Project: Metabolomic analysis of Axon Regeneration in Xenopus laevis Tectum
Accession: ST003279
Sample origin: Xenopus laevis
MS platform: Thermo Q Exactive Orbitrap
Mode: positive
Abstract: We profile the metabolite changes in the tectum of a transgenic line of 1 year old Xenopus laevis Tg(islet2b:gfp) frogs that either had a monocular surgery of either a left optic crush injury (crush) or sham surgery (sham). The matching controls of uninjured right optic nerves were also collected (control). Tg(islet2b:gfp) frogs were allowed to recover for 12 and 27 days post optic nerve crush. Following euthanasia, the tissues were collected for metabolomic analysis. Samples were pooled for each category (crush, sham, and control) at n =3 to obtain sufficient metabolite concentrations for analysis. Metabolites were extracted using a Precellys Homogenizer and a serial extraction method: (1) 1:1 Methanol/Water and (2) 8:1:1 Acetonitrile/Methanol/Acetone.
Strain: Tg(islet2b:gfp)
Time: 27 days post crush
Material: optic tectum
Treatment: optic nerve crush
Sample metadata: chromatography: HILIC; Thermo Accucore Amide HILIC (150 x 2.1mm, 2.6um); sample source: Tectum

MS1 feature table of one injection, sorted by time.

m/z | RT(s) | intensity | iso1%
262.1335 | 121 | 6.4e4 | -
326.2525 | 121 | 6.4e4 | -
376.3561 | 121 | 6.3e4 | -
878.6024 | 121 | 6.3e4 | -
200.2368 | 121 | 6.0e4 | -
176.1430 | 121 | 6.0e4 | -
425.2860 | 121 | 6.0e4 | -
106.0864 | 121 | 5.9e4 | -
286.2733 | 121 | 5.7e4 | -
347.1819 | 121 | 5.6e4 | -
133.1050 | 121 | 5.5e4 | -
389.2499 | 121 | 5.5e4 | -
200.2003 | 121 | 5.5e4 | -
526.3934 | 121 | 5.2e4 | -
408.2438 | 121 | 5.1e4 | -
619.4006 | 121 | 5.1e4 | -
751.4785 | 121 | 4.9e4 | -
563.3540 | 121 | 4.9e4 | -
88.1124 | 128 | 3.9e5 | -
300.3254 | 132 | 4.6e5 | 23
344.2271 | 132 | 4.5e5 | 14
261.1303 | 132 | 4.3e5 | -
118.1227 | 132 | 4.3e5 | -
100.1124 | 132 | 4.2e5 | -
365.1564 | 132 | 4.2e5 | 15
669.3081 | 132 | 4.2e5 | 28
256.2993 | 132 | 4.2e5 | 16
604.3525 | 132 | 4.1e5 | 31
437.2346 | 132 | 4.0e5 | 24
81.0453 | 132 | 3.7e5 | -
139.1228 | 132 | 3.7e5 | -
780.4569 | 132 | 3.6e5 | 36
346.3096 | 132 | 3.6e5 | 26
300.2010 | 132 | 3.6e5 | 15
625.2819 | 132 | 3.6e5 | 21
697.3601 | 132 | 3.5e5 | 29
141.1384 | 132 | 3.5e5 | -
324.1505 | 132 | 3.4e5 | 23
321.1303 | 132 | 3.3e5 | -
141.1020 | 132 | 3.3e5 | -
272.1850 | 132 | 3.3e5 | -
393.2085 | 132 | 3.3e5 | 26
330.3108 | 132 | 3.2e5 | 17
123.0791 | 132 | 3.2e5 | -
85.0765 | 132 | 3.1e5 | -
146.9801 | 132 | 3.1e5 | -
653.3339 | 132 | 3.1e5 | 31
352.1817 | 132 | 3.1e5 | 23
349.1824 | 132 | 3.1e5 | -
203.1751 | 132 | 3.0e5 | -
741.3862 | 132 | 3.0e5 | 29
116.1071 | 132 | 3.0e5 | -
609.3080 | 132 | 3.0e5 | 22
560.3265 | 132 | 2.9e5 | 28
256.1748 | 132 | 2.8e5 | -
198.0974 | 132 | 2.7e5 | -
153.1384 | 132 | 2.7e5 | -
277.1134 | 132 | 2.7e5 | 19
576.4092 | 132 | 2.7e5 | 36
532.3833 | 132 | 2.6e5 | 30
277.1043 | 132 | 2.6e5 | -
202.1797 | 132 | 2.6e5 | -
200.1657 | 132 | 2.6e5 | -
620.4353 | 132 | 2.5e5 | 39
391.1924 | 132 | 2.5e5 | 26
182.1286 | 132 | 2.4e5 | -
581.2557 | 132 | 2.4e5 | -
597.3385 | 132 | 2.4e5 | 42
133.0759 | 132 | 2.3e5 | -
801.3862 | 132 | 2.2e5 | 44
89.1159 | 132 | 2.2e5 | -
565.2819 | 132 | 2.1e5 | 27
553.3124 | 132 | 2.0e5 | -
641.3646 | 132 | 2.0e5 | 41
296.2942 | 132 | 2.0e5 | -
372.2424 | 132 | 2.0e5 | -
215.1250 | 132 | 1.9e5 | -
664.4612 | 132 | 1.9e5 | 45
488.3572 | 132 | 1.8e5 | 32
228.2318 | 132 | 1.8e5 | -
348.3254 | 132 | 1.8e5 | 24
708.4874 | 132 | 1.7e5 | 57
685.3911 | 132 | 1.7e5 | 33
119.1180 | 132 | 1.6e5 | -
94.0655 | 132 | 1.6e5 | -
358.2268 | 132 | 1.6e5 | 29
313.1977 | 132 | 1.6e5 | -
331.2082 | 132 | 1.6e5 | -
186.1484 | 132 | 1.5e5 | -
114.1278 | 132 | 1.5e5 | -
127.1229 | 132 | 1.5e5 | -
371.0915 | 132 | 1.5e5 | -
233.0782 | 132 | 1.5e5 | -
368.4242 | 132 | 1.5e5 | -
212.1488 | 132 | 1.4e5 | -
182.1900 | 132 | 1.4e5 | -
129.1022 | 132 | 1.4e5 | -
156.0418 | 132 | 1.4e5 | -
723.4275 | 132 | 1.4e5 | -
527.3105 | 132 | 1.4e5 | -
